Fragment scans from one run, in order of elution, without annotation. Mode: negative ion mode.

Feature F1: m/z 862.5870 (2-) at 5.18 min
Peak m/z, abundance
215.7523, 999
215.7258, 888
213.0148, 408
60.7692, 257
60.7722, 255
221.4473, 184
162.4495, 173
105.8556, 164
97.9209, 161
192.9722, 161
409.6466, 154
162.1586, 146

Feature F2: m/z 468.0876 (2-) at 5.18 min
Peak m/z, abundance
162.8387, 999
468.0874, 318
395.1219, 255
216.4336, 205
125.8725, 126
60.6969, 51
126.8809, 46
164.8367, 31
160.8420, 30
428.0225, 26
465.1274, 25
141.8673, 25
53.1290, 23
73.8578, 23
212.0685, 22
95.1056, 21

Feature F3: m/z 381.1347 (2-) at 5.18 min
Peak m/z, abundance
381.1368, 999
96.9592, 154
208.0746, 128
216.4149, 113
216.4417, 105
340.9901, 94
240.0680, 92
154.0537, 90
360.9988, 83
60.6952, 57
126.8804, 54
320.9995, 52
300.9921, 32
192.6490, 27
125.8731, 27
105.4551, 23

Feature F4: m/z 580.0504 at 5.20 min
Peak m/z, abundance
580.0502, 999
367.0356, 97
219.0253, 24
559.0402, 21
560.0405, 17
491.0467, 11
160.8422, 10
403.2527, 9
122.1534, 8
298.0237, 8
208.2323, 7
91.1016, 7

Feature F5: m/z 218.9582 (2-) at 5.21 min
Peak m/z, abundance
160.8416, 999
174.9897, 426
201.8346, 251
199.0004, 208
178.9929, 187
129.8660, 172
198.9818, 151
184.8756, 127
202.8863, 127
170.9866, 124
175.0371, 106
190.9924, 93
201.8790, 87
132.9902, 85
159.8927, 74
127.8689, 73
61.9873, 57
128.8693, 57
171.0049, 56

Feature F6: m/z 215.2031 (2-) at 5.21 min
Peak m/z, abundance
125.8724, 999
157.8626, 299
194.9872, 92
126.8802, 65
182.8595, 53
166.9922, 47
219.1340, 38
170.8702, 37
122.8935, 26
128.9953, 24
159.0419, 23

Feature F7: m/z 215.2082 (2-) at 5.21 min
Peak m/z, abundance
125.8724, 999
157.8625, 255
194.9877, 106
126.8802, 69
182.8589, 68
166.9921, 68
122.8936, 41
170.8710, 35
128.9953, 31
60.7929, 21
153.1284, 21

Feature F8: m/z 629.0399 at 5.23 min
Peak m/z, abundance
629.0392, 999
215.7503, 175
609.0316, 26
481.0015, 18
572.2492, 17
94.9208, 15
51.0277, 12

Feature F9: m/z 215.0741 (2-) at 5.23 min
Peak m/z, abundance
125.8725, 999
157.8626, 288
194.9871, 107
182.8596, 79
166.9920, 73
126.8803, 70
170.8701, 54
122.8935, 41
128.9949, 37
219.1205, 30
195.0075, 28
153.1284, 23

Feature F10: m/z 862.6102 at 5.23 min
Peak m/z, abundance
219.1227, 999
213.0140, 847
219.1489, 490
253.9492, 356
218.7965, 285

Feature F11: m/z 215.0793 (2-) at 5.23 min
Peak m/z, abundance
125.8725, 999
157.8626, 284
194.9875, 129
126.8805, 75
182.8586, 71
166.9931, 60
128.9949, 43
170.8706, 43
122.8938, 35
219.1111, 34
186.8980, 30
153.1283, 25
197.1196, 24
116.9955, 23
159.0423, 23
195.0062, 23

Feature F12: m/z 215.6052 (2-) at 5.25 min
Peak m/z, abundance
125.8725, 999
157.8626, 264
126.8805, 72
194.9874, 47
170.8701, 36
122.8932, 28
219.1157, 27
166.9923, 26

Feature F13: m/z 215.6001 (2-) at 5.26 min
Peak m/z, abundance
125.8724, 999
157.8625, 290
126.8802, 81
217.5294, 57
194.9871, 35
166.9924, 33
170.8705, 26
182.8590, 26
197.1170, 22

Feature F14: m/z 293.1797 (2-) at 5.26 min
Peak m/z, abundance
293.1798, 999
96.9592, 477
217.5099, 39
272.9959, 35
252.9902, 28
217.5368, 19
164.8355, 15
103.9191, 14
60.6267, 11
233.0041, 10

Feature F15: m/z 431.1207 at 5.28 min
Peak m/z, abundance
231.0752, 999
199.0374, 657
173.0579, 381
431.1221, 214
162.8384, 183
218.1557, 127
411.0049, 119
390.9938, 86
231.0109, 56
171.0556, 47
143.0494, 45
126.8801, 43
160.8418, 42
350.9871, 40
125.0968, 39
57.0083, 37
187.0963, 31
301.8104, 28
370.9919, 26
211.0700, 26
198.9906, 25
94.9066, 24
359.1311, 24
105.0204, 24
164.8356, 23
62.0773, 21

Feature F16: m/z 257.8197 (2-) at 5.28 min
Peak m/z, abundance
221.8425, 999
219.8455, 476
257.8195, 25

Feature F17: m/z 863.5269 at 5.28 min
Peak m/z, abundance
60.9221, 999
213.0148, 685
702.2570, 445
622.6758, 369
93.0666, 356
435.9267, 344
142.1573, 318

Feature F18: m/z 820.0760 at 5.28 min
Peak m/z, abundance
820.0714, 999
60.9234, 378
702.0841, 211
759.0780, 188
303.2307, 178

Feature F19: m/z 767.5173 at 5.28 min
Peak m/z, abundance
253.2176, 999
767.5104, 366
60.9193, 143
702.0243, 129
255.2328, 69
340.0728, 63
185.8181, 63
622.2775, 61
60.0777, 55
229.9742, 52
220.9888, 49

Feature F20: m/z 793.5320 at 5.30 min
Peak m/z, abundance
279.2334, 999
793.5320, 844
218.1779, 112
513.2883, 102
218.2037, 80
281.2508, 41
516.7507, 36
99.9877, 34
81.8766, 31

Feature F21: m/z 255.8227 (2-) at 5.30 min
Peak m/z, abundance
219.8454, 999
201.8348, 21

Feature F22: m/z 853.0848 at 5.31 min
Peak m/z, abundance
853.0923, 999
301.7040, 563
702.3982, 426
60.9218, 364
60.9249, 331
573.3326, 232
451.7341, 219
735.9429, 219
259.2159, 211
89.1024, 199

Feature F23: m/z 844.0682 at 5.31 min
Peak m/z, abundance
329.2500, 999
60.9189, 988
702.4263, 651
844.0676, 608
353.6732, 471
241.0585, 460
266.9783, 458

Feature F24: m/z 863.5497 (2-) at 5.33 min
Peak m/z, abundance
219.1180, 999
60.5700, 338
213.0153, 323
757.0162, 258
435.0243, 247
78.3740, 245
229.4925, 236
62.9573, 230
329.2524, 224
649.0632, 220
86.3843, 215
116.6297, 207

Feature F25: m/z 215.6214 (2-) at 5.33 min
Peak m/z, abundance
125.8725, 999
157.8626, 304
126.8803, 79
170.8712, 41
194.9874, 41
166.9919, 28
122.8934, 24

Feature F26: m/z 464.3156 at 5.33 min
Peak m/z, abundance
464.3154, 999
78.9581, 696
196.0379, 661
140.0110, 450
267.2697, 418
158.8458, 166
219.1123, 115
160.8415, 95
403.2625, 60
152.9952, 51
162.8389, 40
137.0002, 34
354.6822, 27

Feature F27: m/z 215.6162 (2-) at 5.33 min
Peak m/z, abundance
125.8724, 999
157.8625, 250
126.8803, 76
170.8706, 43
194.9875, 35
219.1086, 29
166.9917, 28
122.8935, 20

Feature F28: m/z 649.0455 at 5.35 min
Peak m/z, abundance
649.0460, 999
435.0226, 213
219.0317, 63
629.0392, 38
213.0145, 38
367.0203, 31
347.0134, 22
580.0445, 19
541.0320, 17
212.1324, 16
311.1327, 15
130.0261, 15
103.0965, 13

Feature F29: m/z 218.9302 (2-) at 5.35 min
Peak m/z, abundance
160.8418, 999
215.9662, 549
174.9898, 461
201.8346, 339
129.8666, 253
198.9994, 218
178.9920, 216
198.9818, 203
175.0374, 137
127.8698, 135
60.7413, 134
184.8761, 131
170.9874, 121
201.8793, 111
202.8863, 109
190.9918, 106
128.8694, 103
154.9924, 94
237.8559, 89
161.8569, 87
132.9899, 83
158.8927, 75

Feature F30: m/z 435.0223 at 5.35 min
Peak m/z, abundance
435.0233, 999
347.0121, 26
327.0087, 24
415.0120, 16
395.0089, 9
367.0179, 7
233.0064, 6
374.9878, 6

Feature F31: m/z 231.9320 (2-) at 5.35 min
Peak m/z, abundance
127.8695, 999
175.9414, 727
99.9249, 636
187.9419, 445
115.9198, 429
116.9277, 427
143.9516, 381
186.9337, 314
142.9438, 311
159.8593, 273
129.9357, 266
100.9327, 261
181.8970, 260
144.9226, 192
218.0807, 176
218.0551, 132
134.0466, 126
204.8842, 121
84.9378, 117
128.8776, 92
157.9309, 90
159.0422, 80
160.0454, 77
218.9234, 76
141.9364, 73
60.6020, 60
196.8703, 59
90.0401, 55
233.6373, 53
89.8987, 52
65.6292, 49
52.5490, 49
128.9280, 48

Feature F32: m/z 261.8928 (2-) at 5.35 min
Peak m/z, abundance
219.8455, 999
223.8395, 625
261.8928, 527
246.8691, 426
160.8416, 221
242.9179, 184
228.9029, 172
218.0540, 155
279.8575, 92
210.8924, 73
225.8377, 71
220.8550, 69
224.9078, 68
202.8870, 61
60.6021, 51
153.8684, 45
225.8004, 42
99.9251, 36
61.7891, 29
64.3776, 28
81.0593, 24
83.3191, 24
50.5112, 24
89.9200, 23
171.7282, 23
86.9572, 23
53.9053, 21

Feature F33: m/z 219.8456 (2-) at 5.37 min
Peak m/z, abundance
219.8454, 999
160.8416, 80
129.8666, 18
202.8870, 16
201.8347, 14
184.8764, 12
201.8798, 11
161.8567, 5

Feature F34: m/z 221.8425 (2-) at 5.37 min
Peak m/z, abundance
221.8425, 999
162.8386, 103
203.8318, 27
176.8365, 16
204.8826, 11
186.8727, 8
219.8459, 7
184.8764, 7
203.8762, 6
202.8873, 6
154.9919, 5

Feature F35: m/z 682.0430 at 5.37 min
Peak m/z, abundance
453.0338, 999
682.0426, 527
213.0142, 420
143.0103, 213
650.0536, 105
239.0114, 86
452.9667, 67
60.9189, 61
60.9269, 58
638.1176, 43
229.0078, 42
564.1369, 41
135.0674, 40
621.0430, 39
160.8427, 38
56.0131, 38
156.8467, 34

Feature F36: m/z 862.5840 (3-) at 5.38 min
Peak m/z, abundance
863.0681, 999
862.0716, 231

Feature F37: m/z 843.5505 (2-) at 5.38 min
Peak m/z, abundance
843.5466, 999
329.2499, 523
513.2902, 131
702.5648, 115
159.2597, 53

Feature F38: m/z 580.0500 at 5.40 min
Peak m/z, abundance
580.0500, 999
367.0349, 81
560.0425, 20
60.9244, 18
559.0339, 16
491.0440, 15
339.1440, 8
471.0249, 8
181.9474, 8
149.0270, 8
310.8364, 7
68.8823, 7
170.1057, 6

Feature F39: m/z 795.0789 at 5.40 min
Peak m/z, abundance
279.2334, 999
280.2353, 722
219.1231, 606
795.0849, 277
749.1713, 139
623.9963, 138
763.4214, 135

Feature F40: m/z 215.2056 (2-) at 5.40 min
Peak m/z, abundance
125.8724, 999
157.8626, 243
194.9873, 78
126.8802, 68
182.8600, 67
166.9928, 41
122.8932, 37
170.8709, 36
219.1412, 27
195.0068, 22

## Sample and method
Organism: Danio rerio
Mass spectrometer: Thermo Q Exactive HF-X Orbitrap
Sample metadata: material: muscle; time: 4 weeks; genotype: wild type; method: reversed phase C18, positive/negative switching, lipidomics; chromatography: Reversed phase; ACQUITY UPLC BEH C18 (100 x 2.1mm,1.7um)
Project: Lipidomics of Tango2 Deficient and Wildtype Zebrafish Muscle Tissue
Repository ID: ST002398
